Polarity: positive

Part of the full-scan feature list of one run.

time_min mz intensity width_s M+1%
8.16 126.969 1.4e1 4 -
8.17 149.957 6.1e0 4 -
8.18 139.997 2.9e1 4 -
8.18 125.969 6.1e0 5 -
8.19 112.017 6.0e1 14 -
8.19 159.976 1.6e1 6 -
8.19 186.964 5.9e1 11 -
8.19 159.968 1.7e1 6 -
8.20 141.964 7.0e1 5 -
8.20 102.089 8.1e0 6 -
8.22 199.994 1.0e1 2 -
8.23 313.271 6.1e0 6 -
8.23 1461.181 4.1e0 4 -
8.24 145.929 1.5e1 4 -
8.24 112.020 5.6e1 14 -
8.24 111.523 1.6e1 5 -
8.24 137.991 8.1e0 5 -
8.24 151.959 4.1e0 7 -
8.25 117.967 1.2e1 6 -
8.27 117.939 9.1e0 3 -
8.29 110.019 3.5e1 10 -
8.30 141.968 7.5e1 2 -
8.30 111.985 2.6e1 4 -
8.30 275.213 5.1e0 3 -
8.31 126.961 7.1e0 5 -
8.32 171.996 2.0e1 6 -
8.33 115.968 2.9e1 15 -
8.35 144.982 7.1e0 6 -
8.35 139.029 5.4e0 4 -
8.35 127.961 5.1e0 5 -
8.37 117.925 5.1e0 6 -
8.39 110.023 3.2e1 4 -
8.39 112.521 1.1e1 7 -
8.40 130.972 7.3e1 7 -
8.40 143.967 1.7e1 6 -
8.40 159.966 1.6e1 6 -
8.41 113.967 8.9e1 41 -
8.41 113.017 1.6e1 14 -
8.41 139.987 2.5e1 4 -
8.41 102.083 5.4e0 5 -
8.43 208.956 7.1e0 7 -
8.44 125.981 6.1e0 4 -
8.45 110.020 3.8e1 14 -
8.45 114.974 1.4e1 7 -
8.45 142.979 1.3e1 6 -
8.45 140.997 1.0e1 4 -
8.46 130.970 7.7e1 27 -
8.47 112.958 1.9e1 3 -
8.47 102.086 9.1e0 3 -
8.50 114.079 1.3e1 9 -
8.51 128.956 7.0e1 8 -
8.52 141.965 7.6e1 4 -
8.52 112.017 6.0e1 11 -
8.52 114.983 1.1e1 5 -
8.54 100.507 2.4e1 6 -
8.55 167.985 7.3e0 2 -
8.57 186.964 5.5e1 5 -
8.57 145.955 1.0e1 4 -
8.57 102.131 4.1e0 4 -
8.58 111.524 2.1e1 3 -
8.58 142.970 1.1e1 6 -
8.58 149.951 1.1e1 6 -
8.59 100.019 5.1e0 8 -
8.62 111.985 3.3e1 8 -
8.63 114.973 1.2e1 6 -
8.63 114.074 1.2e1 5 -
8.63 115.966 2.4e1 11 -
8.63 303.887 1.1e1 5 -
8.63 109.020 5.1e0 5 -
8.64 169.986 2.4e1 6 -
8.64 165.991 1.0e1 2 -
8.65 159.970 1.7e1 3 -
8.67 170.987 3.0e0 4 -
8.68 100.015 8.1e0 5 -
8.69 186.968 6.4e1 6 -
8.69 112.019 5.5e1 6 -
8.70 100.010 8.1e0 4 -
8.70 112.516 7.4e0 10 -
8.72 140.963 7.0e0 11 -
8.72 114.078 6.5e0 6 -
8.73 131.964 6.1e0 3 -
8.74 128.958 7.7e1 17 -
8.74 141.961 6.2e1 9 -
8.74 140.989 1.3e1 3 -
8.74 130.000 4.1e0 4 -
8.75 101.016 3.7e0 4 -
8.76 100.507 1.7e1 5 -
8.76 256.922 7.1e0 4 -
8.77 156.977 2.4e1 4 -
8.78 111.983 3.1e1 10 -
8.78 112.522 1.0e1 5 -
8.78 138.979 7.5e0 7 -
8.79 115.969 2.6e1 8 -
8.79 111.523 1.9e1 9 -
8.79 173.000 1.0e1 4 -
8.80 186.967 5.6e1 4 -
8.80 217.871 3.0e0 5 -
8.81 139.989 3.4e1 7 -
8.81 302.914 2.0e0 4 -
8.83 100.513 2.9e1 6 -
